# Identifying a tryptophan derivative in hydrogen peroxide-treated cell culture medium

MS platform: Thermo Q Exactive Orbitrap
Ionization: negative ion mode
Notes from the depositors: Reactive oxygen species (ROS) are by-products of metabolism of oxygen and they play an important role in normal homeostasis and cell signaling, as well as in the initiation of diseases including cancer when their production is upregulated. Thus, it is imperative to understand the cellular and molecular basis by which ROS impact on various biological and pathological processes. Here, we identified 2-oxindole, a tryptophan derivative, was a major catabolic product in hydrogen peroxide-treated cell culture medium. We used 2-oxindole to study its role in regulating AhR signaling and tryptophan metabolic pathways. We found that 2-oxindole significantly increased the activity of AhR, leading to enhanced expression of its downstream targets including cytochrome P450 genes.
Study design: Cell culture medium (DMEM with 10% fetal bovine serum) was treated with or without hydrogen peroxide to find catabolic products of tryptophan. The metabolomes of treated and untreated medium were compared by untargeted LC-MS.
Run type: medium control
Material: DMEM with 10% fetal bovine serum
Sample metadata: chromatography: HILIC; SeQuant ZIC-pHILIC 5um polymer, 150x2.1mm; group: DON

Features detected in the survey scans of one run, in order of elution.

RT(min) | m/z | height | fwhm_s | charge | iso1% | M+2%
9.30 | 92.0243 | 3.9e5 | 14 | - | - | -
9.30 | 133.0509 | 3.6e5 | 14 | - | - | -
9.30 | 148.0507 | 3.6e5 | 14 | 1 | 6 | -
9.30 | 121.0509 | 3.6e5 | 14 | 1 | 7 | -
9.30 | 136.0506 | 3.5e5 | 14 | 1 | 6 | -
9.30 | 122.0349 | 3.4e5 | 14 | - | - | -
9.30 | 120.0556 | 2.9e5 | 14 | 1 | 7 | 8
9.33 | 383.1229 | 6.2e5 | 15 | 1 | 17 | -
9.33 | 145.0510 | 6.1e5 | 14 | 1 | 8 | 3
9.33 | 163.0616 | 5.4e5 | 14 | 1 | 7 | -
9.33 | 91.0290 | 4.6e5 | 17 | - | - | -
9.33 | 157.0511 | 2.5e5 | 14 | 1 | 8 | -
9.33 | 186.0778 | 2.5e5 | 14 | - | - | -
9.36 | 180.0658 | 1.5e7 | 18 | 1 | 9 | -
9.38 | 190.0931 | 6.4e6 | 16 | - | - | -
9.38 | 354.0320 | 1.3e6 | 16 | 1 | 5 | 5
9.38 | 202.0479 | 6.6e5 | 26 | - | - | -
9.38 | 393.1502 | 4.7e5 | 15 | 1 | 9 | -
9.38 | 189.0898 | 3.7e5 | 16 | - | - | -
9.40 | 364.0595 | 4.6e5 | 16 | 1 | 9 | 7
9.47 | 342.1197 | 3.3e5 | 14 | 1 | 15 | -
9.49 | 196.0738 | 4.2e5 | 11 | 1 | 6 | -
9.49 | 131.0353 | 3.2e5 | 8 | - | - | -
9.53 | 94.9795 | 6.4e6 | 291 | - | - | -
9.55 | 131.0353 | 3.2e5 | 5 | - | - | -
9.66 | 172.9571 | 2.9e6 | 30 | - | - | -
9.71 | 95.9791 | 3.3e5 | 250 | - | - | -
9.73 | 90.9703 | 3.5e5 | 134 | - | - | -
9.75 | 135.0288 | 6.9e5 | 14 | 1 | 3 | -
9.80 | 129.0183 | 7.8e5 | 15 | 1 | 5 | -
9.82 | 245.0430 | 8.5e5 | 11 | 1 | 6 | -
9.82 | 76.9689 | 2.9e5 | 255 | - | - | -
9.90 | 338.0041 | 6.5e5 | 9 | - | - | -
9.92 | 164.0377 | 4.5e6 | 12 | 1 | 4 | 4
9.94 | 211.0007 | 2.9e6 | 12 | 1 | 5 | 1
9.96 | 123.9010 | 3.2e5 | 28 | - | - | -
10.03 | 145.0510 | 2.8e5 | 8 | - | - | -
10.05 | 174.8279 | 6.6e5 | 8 | - | - | -
10.07 | 170.8323 | 3.8e6 | 13 | 1 | 4 | 78
10.07 | 168.8353 | 2.4e6 | 13 | - | - | -
10.07 | 115.0026 | 8.2e5 | 13 | 1 | 3 | -
10.07 | 176.8253 | 2.6e5 | 12 | - | - | -
10.12 | 130.9562 | 5.5e5 | 13 | - | - | -
10.12 | 132.8668 | 5.5e5 | 28 | - | - | -
10.14 | 208.9339 | 7.7e6 | 14 | - | - | -
10.14 | 210.9310 | 3.3e6 | 14 | - | - | -
10.14 | 286.9119 | 1.6e6 | 16 | - | - | -
10.14 | 209.9336 | 7.6e5 | 14 | 1 | 12 | 35
10.14 | 288.9089 | 6.9e5 | 15 | - | - | -
10.14 | 181.0710 | 3.5e5 | 13 | 1 | 7 | -
10.18 | 217.0479 | 2.1e6 | 12 | 1 | 6 | 31
10.18 | 254.1002 | 4.8e5 | 10 | 1 | 6 | -
10.18 | 250.0930 | 3.7e5 | 10 | 1 | 8 | 7
10.18 | 251.0901 | 2.5e5 | 10 | 1 | 11 | -
10.20 | 280.1036 | 7.5e6 | 12 | 1 | 10 | 1
10.20 | 285.1142 | 9.5e5 | 12 | 1 | 6 | -
10.20 | 312.9084 | 7.7e5 | 19 | 1 | 22 | 38
10.20 | 160.0606 | 7.2e5 | 10 | 1 | 5 | -
10.20 | 232.9243 | 5.9e5 | 19 | - | - | -
10.20 | 245.0431 | 3.7e5 | 19 | 1 | 7 | 33
10.20 | 285.0455 | 2.9e5 | 12 | - | - | -
10.20 | 316.0804 | 2.6e5 | 10 | 1 | 11 | 34
10.22 | 330.9190 | 1.1e6 | 19 | 1 | 22 | 41
10.22 | 258.9210 | 3.1e5 | 21 | - | - | -
10.24 | 92.9269 | 1.9e6 | 28 | - | - | -
10.24 | 94.9240 | 1.2e6 | 28 | - | - | -
10.24 | 130.8882 | 6.7e5 | 18 | - | - | -
10.24 | 128.8911 | 6.2e5 | 18 | - | - | -
10.32 | 308.0988 | 5.7e6 | 13 | 1 | 11 | 1
10.32 | 344.0755 | 3.8e5 | 13 | 1 | 12 | 32
10.36 | 198.9537 | 3.3e5 | 17 | - | - | -
10.46 | 83.0239 | 5.1e5 | 20 | - | - | -
10.49 | 319.0065 | 2.8e5 | 9 | - | - | -
10.52 | 211.0009 | 3.3e5 | 11 | - | - | -
10.57 | 89.9685 | 5.5e5 | 20 | - | - | -
10.61 | 318.0959 | 3.1e6 | 18 | 1 | 8 | 2
10.61 | 195.0504 | 2.6e6 | 14 | 1 | 6 | 1
10.61 | 171.0056 | 1.8e6 | 18 | 1 | 3 | -
10.61 | 193.9784 | 1.0e6 | 17 | - | - | -
10.61 | 256.0954 | 4.4e5 | 16 | 1 | 11 | -
10.61 | 96.9510 | 3.2e5 | 12 | - | - | -
10.63 | 292.0722 | 3.3e7 | 13 | 1 | 8 | 32
10.63 | 242.0796 | 1.5e7 | 13 | 1 | 7 | 1
10.63 | 195.9755 | 1.4e6 | 17 | - | - | -
10.63 | 140.9748 | 1.1e6 | 17 | - | - | -
10.63 | 142.9719 | 1.1e6 | 19 | - | - | -
10.63 | 549.1762 | 8.3e5 | 10 | 1 | 17 | 27
10.63 | 248.9792 | 4.9e5 | 16 | - | - | -
10.63 | 301.9825 | 4.5e5 | 14 | - | - | -
10.63 | 197.0214 | 4.2e5 | 16 | - | - | -
10.63 | 144.9690 | 3.5e5 | 17 | - | - | -
10.63 | 250.9762 | 3.4e5 | 14 | - | - | -
10.63 | 97.9720 | 2.9e5 | 43 | - | - | -
10.63 | 125.9453 | 2.7e5 | 17 | - | - | -
10.63 | 123.9482 | 2.5e5 | 19 | - | - | -
10.66 | 112.9844 | 5.7e6 | 27 | 1 | 2 | 1
10.66 | 70.9449 | 3.7e6 | 21 | - | - | -
10.66 | 72.9419 | 3.0e6 | 21 | - | - | -
10.66 | 87.9715 | 8.5e5 | 20 | - | - | -
10.66 | 197.9726 | 7.2e5 | 17 | - | - | -
10.66 | 83.0239 | 5.5e5 | 25 | - | - | -
10.66 | 74.9390 | 5.3e5 | 21 | - | - | -
10.66 | 68.9946 | 4.0e5 | 22 | - | - | -
10.66 | 96.9861 | 3.6e5 | 13 | - | - | -
10.66 | 303.9796 | 3.2e5 | 14 | - | - | -
10.66 | 246.9820 | 2.9e5 | 16 | - | - | -
10.66 | 282.0653 | 2.5e5 | 21 | 1 | 12 | -
10.69 | 214.9762 | 5.2e5 | 16 | 1 | 6 | 42
10.73 | 96.9686 | 3.2e7 | 40 | - | - | -
10.73 | 98.9656 | 1.2e7 | 42 | 1 | 1 | -
10.73 | 308.1117 | 4.0e6 | 12 | 1 | 10 | 2
10.73 | 117.0182 | 2.4e6 | 19 | 1 | 4 | -
10.73 | 131.0339 | 7.6e5 | 33 | 1 | 6 | -
10.73 | 214.9745 | 6.3e5 | 12 | 1 | 5 | 34
10.73 | 83.0241 | 5.5e5 | 14 | - | - | -
10.73 | 344.0885 | 5.4e5 | 12 | 1 | 15 | 30
10.73 | 154.0267 | 5.3e5 | 9 | - | - | -
10.73 | 188.0688 | 3.0e5 | 12 | - | - | -
10.75 | 118.0498 | 1.5e7 | 11 | 1 | 4 | -
10.75 | 123.0603 | 1.9e6 | 10 | - | - | -
10.75 | 215.0885 | 6.4e5 | 14 | - | - | -
10.75 | 128.0342 | 6.4e5 | 22 | - | - | -
10.75 | 96.9856 | 3.8e5 | 7 | - | - | -
10.75 | 145.0496 | 3.3e5 | 22 | 1 | 7 | -
10.75 | 74.0236 | 3.2e5 | 10 | - | - | -
10.75 | 219.0335 | 3.1e5 | 22 | - | - | -
10.79 | 215.0321 | 7.8e7 | 22 | 1 | 7 | 35
10.79 | 194.0452 | 4.2e5 | 9 | - | - | -
10.79 | 130.0611 | 3.8e5 | 14 | - | - | -
10.81 | 75.0076 | 1.9e6 | 43 | 1 | 2 | -
10.81 | 319.0065 | 4.8e5 | 10 | 1 | 11 | 39
10.81 | 298.1143 | 3.1e5 | 11 | - | - | -
10.81 | 283.0298 | 3.1e5 | 11 | - | - | -
10.84 | 170.8323 | 4.2e6 | 11 | 1 | 4 | 45
10.84 | 168.8354 | 2.6e6 | 11 | - | - | -
10.84 | 174.8281 | 7.7e5 | 11 | - | - | -
10.84 | 174.8264 | 4.2e5 | 11 | 1 | 15 | 64
10.86 | 129.0546 | 3.9e5 | 53 | 1 | 13 | -
10.86 | 134.8638 | 3.1e5 | 23 | - | - | -
10.89 | 115.0390 | 5.6e5 | 61 | 1 | 5 | -
10.92 | 88.0393 | 5.3e5 | 21 | - | - | -
10.94 | 165.0183 | 2.6e7 | 14 | 1 | 9 | 1
10.94 | 121.0284 | 6.2e6 | 14 | 1 | 7 | -
10.94 | 89.0363 | 2.8e5 | 11 | - | - | -
10.97 | 92.0464 | 5.8e5 | 11 | - | - | -
10.97 | 130.0863 | 3.0e5 | 196 | - | - | -
10.99 | 236.0772 | 7.6e5 | 16 | 1 | 8 | -
11.02 | 154.0612 | 5.4e6 | 18 | 1 | 6 | 1
11.02 | 241.0116 | 3.3e5 | 11 | 1 | 8 | -
11.04 | 163.0725 | 4.9e6 | 19 | - | - | -
11.04 | 179.0553 | 3.4e6 | 12 | 1 | 6 | 1
11.04 | 89.0233 | 3.3e6 | 27 | 1 | 3 | -
11.04 | 71.0127 | 1.9e6 | 15 | 1 | 2 | -
11.04 | 113.0233 | 1.8e6 | 15 | 1 | 5 | -
11.04 | 101.0233 | 1.3e6 | 15 | 1 | 4 | -
11.04 | 359.1197 | 1.3e6 | 10 | 1 | 11 | 2
11.04 | 266.0880 | 1.0e6 | 12 | 1 | 9 | -
11.04 | 119.0339 | 7.2e5 | 15 | 1 | 5 | -
11.04 | 143.0340 | 6.6e5 | 15 | 1 | 6 | -
11.04 | 343.1369 | 4.3e5 | 13 | 1 | 6 | -
11.04 | 334.1257 | 4.2e5 | 13 | 1 | 11 | -
11.04 | 270.0952 | 2.5e5 | 13 | - | - | -
11.10 | 161.0446 | 1.4e6 | 13 | 1 | 7 | -
11.10 | 139.9835 | 7.1e5 | 13 | - | - | -
11.12 | 367.1054 | 2.0e6 | 13 | 1 | 11 | 2
11.12 | 242.0515 | 6.1e5 | 14 | 1 | 7 | -
11.12 | 366.1092 | 4.6e5 | 14 | - | - | -
11.12 | 107.0352 | 4.6e5 | 24 | - | - | -
11.16 | 326.1223 | 5.1e6 | 9 | 1 | 10 | 1
11.16 | 146.0253 | 4.4e5 | 7 | - | - | -
11.21 | 146.0576 | 6.5e7 | 12 | 1 | 6 | 1
11.21 | 128.0472 | 3.0e6 | 12 | 1 | 4 | -
11.21 | 145.0609 | 1.4e6 | 12 | - | - | -
11.21 | 315.1071 | 1.2e6 | 10 | 1 | 9 | -
11.24 | 168.0399 | 9.4e5 | 13 | 1 | 5 | -
11.24 | 293.1252 | 7.0e5 | 7 | 1 | 9 | -
11.24 | 146.0257 | 6.2e5 | 12 | - | - | -
11.24 | 320.0241 | 3.9e5 | 12 | 1 | 8 | 8
11.24 | 146.0905 | 3.6e5 | 9 | 1 | 10 | -
11.26 | 100.9845 | 3.0e5 | 35 | - | - | -
11.28 | 124.0063 | 7.7e6 | 12 | 1 | 2 | 4
11.28 | 265.0829 | 5.7e5 | 14 | - | - | -
11.31 | 152.0013 | 6.8e5 | 12 | 1 | 2 | 4
11.31 | 88.0393 | 3.0e5 | 12 | - | - | -
11.36 | 146.0776 | 2.7e5 | 13 | 1 | 7 | -
11.36 | 147.0099 | 2.6e5 | 14 | 1 | 6 | -
11.39 | 123.9010 | 5.5e5 | 51 | - | - | -
11.39 | 110.9841 | 4.8e5 | 12 | - | - | -
11.39 | 146.0136 | 3.0e5 | 9 | 1 | 5 | 5
11.42 | 146.0449 | 3.6e7 | 13 | 1 | 5 | 4
11.42 | 147.0418 | 3.0e7 | 13 | 1 | 5 | 1
11.42 | 152.0586 | 1.0e7 | 13 | 1 | 0 | 1
11.42 | 128.0342 | 2.3e6 | 13 | 1 | 4 | 4
11.42 | 102.0549 | 2.1e6 | 13 | 1 | 4 | 3
11.42 | 129.0312 | 1.9e6 | 22 | 1 | 4 | -
11.42 | 103.0519 | 1.8e6 | 13 | 1 | 4 | -
11.42 | 107.0654 | 4.9e5 | 13 | - | - | -
11.42 | 134.0481 | 4.3e5 | 12 | - | - | -
11.42 | 151.0553 | 3.7e5 | 13 | - | - | -
11.42 | 168.0269 | 3.7e5 | 12 | 1 | 5 | 4
